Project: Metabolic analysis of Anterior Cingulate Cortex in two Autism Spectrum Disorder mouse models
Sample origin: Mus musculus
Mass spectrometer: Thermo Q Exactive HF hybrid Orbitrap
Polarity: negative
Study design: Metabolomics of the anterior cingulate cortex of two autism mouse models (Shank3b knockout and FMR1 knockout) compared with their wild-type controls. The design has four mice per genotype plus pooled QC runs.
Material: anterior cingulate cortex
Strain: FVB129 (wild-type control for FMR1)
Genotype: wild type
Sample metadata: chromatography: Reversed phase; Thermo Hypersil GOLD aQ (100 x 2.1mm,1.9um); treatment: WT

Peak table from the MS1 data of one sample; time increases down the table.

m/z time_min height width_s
115.943 7.89 1.8e5 9
235.042 7.89 1.2e5 4
235.988 7.90 1.6e5 17
115.926 7.90 1.0e5 26
115.945 7.91 1.6e5 3
115.925 7.91 1.5e5 16
115.899 7.91 1.8e5 3
698.386 7.92 1.2e5 4
254.053 7.93 1.2e5 4
235.906 7.94 1.6e5 2
235.912 7.95 1.5e5 6
599.288 7.97 2.0e5 4
255.228 7.97 1.7e5 3
235.909 7.97 1.9e5 6
599.789 7.99 1.4e5 4
237.978 8.00 1.4e5 79
146.025 8.01 4.9e5 18
236.038 8.02 1.9e5 11
200.130 8.02 1.8e5 4
234.913 8.03 1.1e5 6
234.988 8.03 9.7e4 10
236.035 8.04 1.1e5 2
116.907 8.04 1.6e5 5
237.973 8.05 1.3e5 97
115.899 8.05 1.7e5 5
115.944 8.06 1.8e5 6
236.042 8.06 1.8e5 8
116.952 8.06 1.6e5 6
236.093 8.08 3.0e5 4
115.943 8.09 1.4e5 2
116.905 8.09 1.6e5 6
115.944 8.10 1.7e5 2
116.951 8.10 1.5e5 4
235.040 8.10 1.3e5 6
115.898 8.12 1.8e5 6
235.987 8.12 1.3e5 6
234.910 8.12 1.1e5 3
236.043 8.12 1.3e5 2
234.914 8.12 9.8e4 2
235.905 8.14 1.3e5 2
236.036 8.14 1.2e5 2
236.040 8.16 1.8e5 4
115.944 8.16 1.8e5 4
116.952 8.16 1.6e5 4
115.899 8.17 1.8e5 3
116.906 8.17 1.6e5 3
234.912 8.17 1.1e5 2
235.044 8.18 1.0e5 2
168.103 8.19 1.4e5 4
235.038 8.19 9.9e4 2
121.030 8.19 6.7e5 247
145.087 8.19 1.1e5 11
115.916 8.20 9.8e4 4
383.941 8.20 1.7e5 302
235.906 8.21 1.4e5 4
889.405 8.21 1.3e5 5
115.077 8.23 5.8e5 9
115.943 8.23 1.9e5 3
236.038 8.23 1.8e5 3
116.951 8.23 1.6e5 3
235.912 8.23 1.2e5 2
255.089 8.24 2.5e5 4
375.132 8.24 1.8e5 4
889.906 8.24 1.4e5 5
523.242 8.24 1.2e5 4
115.899 8.26 1.7e5 2
115.945 8.26 1.4e5 1
358.199 8.28 1.2e5 5
235.906 8.28 1.6e5 1
235.988 8.28 1.4e5 6
234.908 8.28 9.8e4 1
564.285 8.29 3.3e5 4
115.943 8.29 1.9e5 3
236.041 8.29 1.8e5 7
236.036 8.31 1.2e5 2
116.933 8.31 1.3e5 3
1243.819 8.31 1.1e5 3
1244.321 8.32 4.4e5 4
1244.071 8.32 3.1e5 3
115.924 8.32 1.7e5 4
151.040 8.32 1.2e5 11
115.926 8.32 1.1e5 14
1244.822 8.32 2.9e5 4
710.753 8.32 1.1e5 2
283.258 8.33 1.1e5 2
235.908 8.33 1.8e5 21
235.911 8.34 1.5e5 6
115.944 8.34 1.9e5 5
116.953 8.34 1.5e5 5
398.267 8.34 1.2e5 4
680.849 8.35 9.8e4 4
234.913 8.36 9.7e4 5
115.899 8.37 2.0e5 8
116.906 8.37 1.7e5 10
234.911 8.37 1.1e5 22
236.037 8.39 1.3e5 2
236.040 8.41 1.8e5 5
115.943 8.41 2.1e5 2
116.951 8.41 1.7e5 2
255.228 8.43 1.7e5 3
235.911 8.43 1.6e5 5
1243.820 8.43 1.1e5 3
116.952 8.44 1.6e5 6
115.944 8.45 2.0e5 6
115.899 8.45 1.9e5 6
516.269 8.46 1.8e5 5
115.924 8.49 1.7e5 8
255.228 8.53 1.6e5 3
115.943 8.53 2.0e5 5
235.040 8.53 1.3e5 11
118.925 8.54 7.9e5 8
116.906 8.54 1.6e5 8
115.917 8.55 9.8e4 2
358.199 8.58 1.5e5 4
235.043 8.59 1.3e5 3
116.905 8.59 1.0e5 1
115.944 8.60 1.9e5 3
236.042 8.60 1.7e5 4
116.952 8.60 1.5e5 4
183.103 8.60 9.9e4 10
236.037 8.61 1.6e5 2
116.951 8.61 1.5e5 3
115.899 8.62 2.0e5 6
173.119 8.65 2.4e5 5
235.911 8.66 1.5e5 1
116.932 8.66 1.4e5 11
115.944 8.66 1.9e5 2
235.906 8.68 1.4e5 1
235.040 8.68 1.3e5 4
793.015 8.68 1.2e5 4
1245.605 8.68 1.4e5 4
1245.354 8.68 9.8e4 3
116.906 8.70 1.6e5 2
255.228 8.70 1.7e5 4
236.039 8.71 1.7e5 4
116.952 8.71 1.6e5 11
235.988 8.72 1.2e5 3
215.129 8.72 3.0e5 5
115.899 8.72 1.9e5 2
225.008 8.72 1.7e5 4
235.912 8.73 1.2e5 1
235.906 8.74 1.5e5 1
792.019 8.77 1.4e5 5
115.898 8.77 2.2e5 5
236.036 8.78 1.0e5 5
115.916 8.80 1.3e5 7
1306.876 8.82 1.1e5 5
236.043 8.82 1.3e5 5
1307.211 8.82 1.0e5 5
116.907 8.83 1.5e5 4
235.988 8.87 1.2e5 15
115.943 8.87 2.3e5 5
116.952 8.87 1.6e5 2
115.916 8.89 1.1e5 6
234.910 8.89 9.9e4 13
115.924 8.92 2.0e5 3
235.040 8.92 1.5e5 13
283.258 8.92 1.2e5 10
235.963 8.93 1.1e5 11
115.944 8.93 2.5e5 7
288.219 8.93 1.6e5 5
826.244 8.93 1.1e5 4
707.923 8.93 1.0e5 3
198.865 8.94 4.5e5 289
991.292 8.94 1.9e5 4
236.039 8.94 1.7e5 8
991.694 8.95 2.6e5 4
1241.122 8.95 1.1e5 5
228.875 8.95 1.1e5 198
991.092 8.95 9.7e4 4
1239.117 8.96 5.6e5 5
991.493 8.96 2.8e5 4
231.870 8.96 2.1e5 268
992.095 8.96 1.3e5 5
1253.598 8.96 1.3e5 4
264.910 8.96 1.0e5 117
115.923 8.97 2.2e5 6
991.894 8.97 1.6e5 5
325.023 8.97 1.5e5 4
115.943 8.98 2.1e5 2
326.021 8.98 2.0e5 4
273.128 8.99 1.4e5 3
185.119 8.99 2.0e5 5
116.932 9.00 1.9e5 6
214.875 9.01 1.2e5 125
115.899 9.01 2.0e5 3
235.912 9.01 1.3e5 3
116.953 9.02 1.6e5 4
236.042 9.02 1.5e5 3
1185.099 9.03 1.9e5 5
1185.350 9.04 4.8e5 4
1186.102 9.04 4.1e5 4
1153.835 9.04 1.0e5 6
1185.600 9.04 5.9e5 5
1153.586 9.04 1.7e5 5
116.932 9.05 1.8e5 4
1153.334 9.06 1.1e5 4
116.951 9.07 1.8e5 16
116.933 9.07 1.5e5 6
115.945 9.07 1.9e5 1
